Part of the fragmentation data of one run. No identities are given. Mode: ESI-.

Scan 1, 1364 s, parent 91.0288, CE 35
ABUNDANT | 91.029
LESS ABUNDANT | 50.002 74.990
LOW ABUNDANCE | 64.018 59.966 65.013 71.903

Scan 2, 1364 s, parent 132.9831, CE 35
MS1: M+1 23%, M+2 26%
ABUNDANT | 132.983
LOW ABUNDANCE | 74.993 91.029 65.013 106.040 93.000 82.040 92.032 67.029 92.024 64.018 65.997 105.045 68.024 68.032

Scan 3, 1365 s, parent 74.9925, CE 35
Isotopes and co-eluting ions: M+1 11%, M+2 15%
ABUNDANT | 74.993
LOW ABUNDANCE | 59.966

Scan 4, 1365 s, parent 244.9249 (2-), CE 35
ABUNDANT | 74.993 240.941 227.951 218.945 219.112 253.930
LESS ABUNDANT | 241.441 254.431 231.935 228.452 60.992 275.926 362.853 209.946 209.448 266.920 430.284 219.446
LOW ABUNDANCE | 310.252 232.923 72.406 125.921

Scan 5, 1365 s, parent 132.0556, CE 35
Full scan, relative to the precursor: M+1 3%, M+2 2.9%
ABUNDANT | 91.029 132.056 67.029
LESS ABUNDANT | 105.045 81.045 65.013 74.993
LOW ABUNDANCE | 64.018 50.002 77.013 90.034 90.017 106.040 58.029 89.013

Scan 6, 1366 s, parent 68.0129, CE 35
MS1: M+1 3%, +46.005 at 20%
ABUNDANT | 68.013
LESS ABUNDANT | 50.002
LOW ABUNDANCE | 65.997

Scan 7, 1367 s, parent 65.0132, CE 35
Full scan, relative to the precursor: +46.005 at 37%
ABUNDANT | 65.013
LOW ABUNDANCE | 64.005

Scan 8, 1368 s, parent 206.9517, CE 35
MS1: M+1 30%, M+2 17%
ABUNDANT | 206.952
LOW ABUNDANCE | 132.983 74.993 188.941 109.039

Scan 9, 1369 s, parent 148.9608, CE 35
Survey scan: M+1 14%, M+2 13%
ABUNDANT | 148.961 74.993
LOW ABUNDANCE | 106.040 122.035 65.997 65.013 107.024 121.051 122.024 75.993

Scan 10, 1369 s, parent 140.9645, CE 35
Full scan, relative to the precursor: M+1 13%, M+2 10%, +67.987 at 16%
ABUNDANT | 74.993
LOW ABUNDANCE | 63.961 99.055 114.009

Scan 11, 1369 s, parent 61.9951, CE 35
ABUNDANT | 61.987 61.995
LOW ABUNDANCE | 60.992

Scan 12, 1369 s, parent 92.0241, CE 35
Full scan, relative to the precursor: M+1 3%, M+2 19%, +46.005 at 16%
ABUNDANT | 65.013 92.024
LOW ABUNDANCE | 50.002

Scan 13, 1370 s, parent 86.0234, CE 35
ABUNDANT | 86.023
LOW ABUNDANCE | 68.013 58.029 59.013 53.914 58.932 74.044 55.043

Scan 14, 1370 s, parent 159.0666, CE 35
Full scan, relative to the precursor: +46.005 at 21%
ABUNDANT | 106.040 78.918 159.067 74.993 132.056 65.013
LESS ABUNDANT | 118.040 119.048 91.029 93.053 89.013
LOW ABUNDANCE | 116.024 76.990 90.008 133.040 133.051 132.019 144.043 77.013 66.009 119.024 105.045

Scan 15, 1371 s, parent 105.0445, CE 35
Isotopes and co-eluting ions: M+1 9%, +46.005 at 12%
ABUNDANT | 105.045
LESS ABUNDANT | 64.018
LOW ABUNDANCE | 65.013 78.034 76.990 90.970

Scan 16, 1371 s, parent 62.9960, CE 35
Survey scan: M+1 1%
ABUNDANT | 62.996
LOW ABUNDANCE | 60.992

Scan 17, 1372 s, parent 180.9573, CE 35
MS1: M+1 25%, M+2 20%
ABUNDANT | 74.993 140.965
LESS ABUNDANT | 158.975
LOW ABUNDANCE | 82.040 180.957 154.040 124.051 75.993

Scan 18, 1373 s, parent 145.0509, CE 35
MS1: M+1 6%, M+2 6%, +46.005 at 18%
ABUNDANT | 118.040 145.051
LOW ABUNDANCE | 77.013 65.013 105.032 104.024 64.018 92.024 90.009

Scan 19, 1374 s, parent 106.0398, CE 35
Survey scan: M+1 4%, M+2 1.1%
ABUNDANT | 106.040
LESS ABUNDANT | 65.013 64.018
LOW ABUNDANCE | 79.029

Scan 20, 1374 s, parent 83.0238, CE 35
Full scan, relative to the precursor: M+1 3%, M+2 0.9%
ABUNDANT | 83.024
LOW ABUNDANCE | 65.013 68.000

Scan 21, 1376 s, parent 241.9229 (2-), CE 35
ABUNDANT | 74.993 241.923 228.933 215.944
LESS ABUNDANT | 229.434 202.954 222.127 216.444 250.939 215.093 228.944 251.439 75.993 175.974 330.914 215.057 76.990 203.454 237.938 201.077 301.516 69.133

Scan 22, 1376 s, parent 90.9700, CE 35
ABUNDANT | 90.970
LESS ABUNDANT | 50.002 74.990
LOW ABUNDANCE | 64.018 65.013 59.966

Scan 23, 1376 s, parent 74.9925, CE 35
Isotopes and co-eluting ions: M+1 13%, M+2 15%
ABUNDANT | 74.993
LOW ABUNDANCE | 59.966

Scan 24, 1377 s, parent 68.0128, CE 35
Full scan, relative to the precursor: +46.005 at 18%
ABUNDANT | 68.013
LESS ABUNDANT | 50.002
LOW ABUNDANCE | 65.997

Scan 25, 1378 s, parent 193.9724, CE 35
ABUNDANT | 193.972
LOW ABUNDANCE | 109.039 136.939 124.051 167.045 191.975 125.034 149.034 158.821 167.035 94.992 93.871 151.050 65.013 147.950 118.018 83.024 68.070 114.101

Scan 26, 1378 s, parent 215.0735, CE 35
ABUNDANT | 215.074
LESS ABUNDANT | 148.961 66.965 149.116 65.957
LOW ABUNDANCE | 147.100 144.008 174.940 144.000 93.053 142.996 138.039 192.951 92.049 132.983 74.993 159.011 158.007 188.954 139.042 171.019 64.969

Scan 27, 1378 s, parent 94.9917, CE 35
ABUNDANT | 94.992 76.969
LOW ABUNDANCE | 68.013 58.971

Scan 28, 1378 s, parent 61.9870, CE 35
ABUNDANT | 61.987 61.995
LOW ABUNDANCE | 60.992

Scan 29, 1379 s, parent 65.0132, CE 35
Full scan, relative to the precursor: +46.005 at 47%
ABUNDANT | 65.013
LOW ABUNDANCE | 64.005

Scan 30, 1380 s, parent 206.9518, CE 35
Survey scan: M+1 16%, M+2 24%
ABUNDANT | 206.952
LOW ABUNDANCE | 132.983 74.993

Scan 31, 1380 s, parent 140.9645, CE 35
ABUNDANT | 74.993
LOW ABUNDANCE | 63.961 114.009 99.055

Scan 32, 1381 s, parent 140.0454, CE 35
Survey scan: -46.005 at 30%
ABUNDANT | 74.993
LESS ABUNDANT | 82.040 83.024
LOW ABUNDANCE | 140.045 63.961 98.035 98.024 97.039 127.131 133.010 75.954

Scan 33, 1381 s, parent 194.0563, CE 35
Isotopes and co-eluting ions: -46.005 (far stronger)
ABUNDANT | 194.057 136.939 191.975 82.040 109.039 65.013 61.987 94.992 74.993 82.028 167.036 96.008 173.885 167.044 65.997 123.055 79.106 87.929 58.973 60.076 60.913
LESS ABUNDANT | 83.024

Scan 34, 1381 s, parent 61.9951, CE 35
ABUNDANT | 61.987 61.995
LOW ABUNDANCE | 60.992

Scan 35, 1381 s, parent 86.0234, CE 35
ABUNDANT | 86.024
LOW ABUNDANCE | 68.013 79.901 52.021 73.064 79.899 67.017 57.992

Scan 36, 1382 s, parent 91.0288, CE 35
ABUNDANT | 91.029
LESS ABUNDANT | 50.002 74.990
LOW ABUNDANCE | 64.018 65.013 59.966 75.961

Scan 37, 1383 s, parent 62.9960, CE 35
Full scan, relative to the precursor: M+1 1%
ABUNDANT | 62.996
LOW ABUNDANCE | 60.992

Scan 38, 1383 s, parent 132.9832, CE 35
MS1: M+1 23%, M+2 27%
ABUNDANT | 132.983
LOW ABUNDANCE | 74.993 91.029 65.013 106.040 93.000 82.040 92.032 105.045 64.018 92.024 67.029 68.032 68.024 65.997 81.045 92.013 66.009

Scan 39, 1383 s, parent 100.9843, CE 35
ABUNDANT | 58.029 74.993
LESS ABUNDANT | 56.995 60.992
LOW ABUNDANCE | 86.068 92.118 71.910

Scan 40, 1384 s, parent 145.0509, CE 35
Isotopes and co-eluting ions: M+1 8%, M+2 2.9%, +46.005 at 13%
ABUNDANT | 118.040 145.051
LOW ABUNDANCE | 77.013 65.013 105.032 104.024 64.018 119.024 130.028 91.029 103.029 100.925 90.008

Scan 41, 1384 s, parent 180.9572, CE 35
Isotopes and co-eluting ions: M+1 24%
ABUNDANT | 74.993 140.965
LESS ABUNDANT | 158.975
LOW ABUNDANCE | 82.040 154.040 110.035 180.957 154.061 138.066 124.051 75.993

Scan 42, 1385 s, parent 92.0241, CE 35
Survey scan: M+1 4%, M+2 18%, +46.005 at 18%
ABUNDANT | 65.013 92.024
LOW ABUNDANCE | 50.002

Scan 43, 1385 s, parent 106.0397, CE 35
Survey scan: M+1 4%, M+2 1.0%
ABUNDANT | 106.040
LESS ABUNDANT | 65.013 64.018
LOW ABUNDANCE | 65.997

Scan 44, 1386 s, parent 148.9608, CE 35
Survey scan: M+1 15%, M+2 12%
ABUNDANT | 148.961 74.993
LOW ABUNDANCE | 106.040 65.997 122.035 81.045 65.013 107.024 121.051 82.040 122.024 75.993

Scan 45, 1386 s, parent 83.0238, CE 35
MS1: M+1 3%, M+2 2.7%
ABUNDANT | 83.024
LOW ABUNDANCE | 65.013 68.000 65.997

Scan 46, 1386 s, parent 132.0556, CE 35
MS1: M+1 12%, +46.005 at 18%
ABUNDANT | 91.029 132.056 67.029
LESS ABUNDANT | 105.045 81.045 65.013
LOW ABUNDANCE | 64.018 74.993 50.002 77.013 90.017 59.013 90.034 58.029 89.013

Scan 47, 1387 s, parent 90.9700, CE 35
ABUNDANT | 90.970
LESS ABUNDANT | 50.002 74.990
LOW ABUNDANCE | 64.018 59.966 65.013 61.053 83.052 75.909 83.102

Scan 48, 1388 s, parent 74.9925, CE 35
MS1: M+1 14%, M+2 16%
ABUNDANT | 74.993

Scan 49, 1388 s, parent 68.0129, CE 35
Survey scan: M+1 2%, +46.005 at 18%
ABUNDANT | 68.013
LESS ABUNDANT | 50.002
LOW ABUNDANCE | 65.997

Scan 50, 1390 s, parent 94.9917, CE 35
ABUNDANT | 94.992 76.969
LOW ABUNDANCE | 68.013 78.918 58.971

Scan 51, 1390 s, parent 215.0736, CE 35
ABUNDANT | 215.074
LESS ABUNDANT | 66.965 148.961 149.116 65.957
LOW ABUNDANCE | 147.100 144.000 174.940 144.008 93.053 74.993 138.039 142.996 132.983 192.951 92.049 188.953 159.011 139.042 188.046 158.007 188.082

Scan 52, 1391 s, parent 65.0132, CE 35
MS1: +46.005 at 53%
ABUNDANT | 65.013
LOW ABUNDANCE | 64.006

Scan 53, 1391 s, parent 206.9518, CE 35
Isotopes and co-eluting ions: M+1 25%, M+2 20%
ABUNDANT | 206.952
LOW ABUNDANCE | 132.983 74.993 65.997 109.039

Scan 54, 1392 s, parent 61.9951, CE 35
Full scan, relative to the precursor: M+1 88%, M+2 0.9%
ABUNDANT | 61.987 61.995
LOW ABUNDANCE | 60.992

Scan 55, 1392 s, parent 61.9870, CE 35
ABUNDANT | 61.987 61.995
LOW ABUNDANCE | 60.992

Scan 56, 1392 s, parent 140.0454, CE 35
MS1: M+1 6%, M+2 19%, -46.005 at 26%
ABUNDANT | 74.993 82.040
LESS ABUNDANT | 83.024 140.046
LOW ABUNDANCE | 98.024 98.035 97.040 65.998 110.035 63.961 114.009 93.033

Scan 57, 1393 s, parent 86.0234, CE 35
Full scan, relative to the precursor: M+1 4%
ABUNDANT | 86.024
LOW ABUNDANCE | 57.992 59.013 68.013 58.029

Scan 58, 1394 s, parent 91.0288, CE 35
ABUNDANT | 91.029
LESS ABUNDANT | 50.002 74.990
LOW ABUNDANCE | 64.018 65.013 59.966 64.005 58.978 58.959

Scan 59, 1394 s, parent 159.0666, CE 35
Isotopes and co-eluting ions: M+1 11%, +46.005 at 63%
ABUNDANT | 106.040 159.067 78.918 65.013 132.056
LESS ABUNDANT | 74.993 118.040 119.048 89.013 91.029 132.019 116.024 65.997
LOW ABUNDANCE | 133.040 93.053 90.008 133.051 77.013 144.043 76.990 105.045 66.009

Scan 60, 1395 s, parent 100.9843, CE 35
ABUNDANT | 58.029 56.995 74.993
LESS ABUNDANT | 60.992 83.024 57.033 59.032
LOW ABUNDANCE | 57.992 86.961 59.012 99.002 82.953 87.954

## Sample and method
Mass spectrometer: Q Exactive
Study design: Stable-isotope probing of natural marine microbial communities from Puget Sound seawater spiked with 13C7,15N-labelled homarine. Particulate samples were collected over a time course (0 to 96 hours) to track homarine degradation products, with unamended seawater as control.
Sample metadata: material: marine particulate matter on filter; setting: Puget Sound seawater, 8 m depth, summer; latitude and longitude as deposited: 48.15 N, 123.01 W; method: HILIC negative mode DDA; treatment: unamended control (no labelled homarine); time: 0 hours
Title: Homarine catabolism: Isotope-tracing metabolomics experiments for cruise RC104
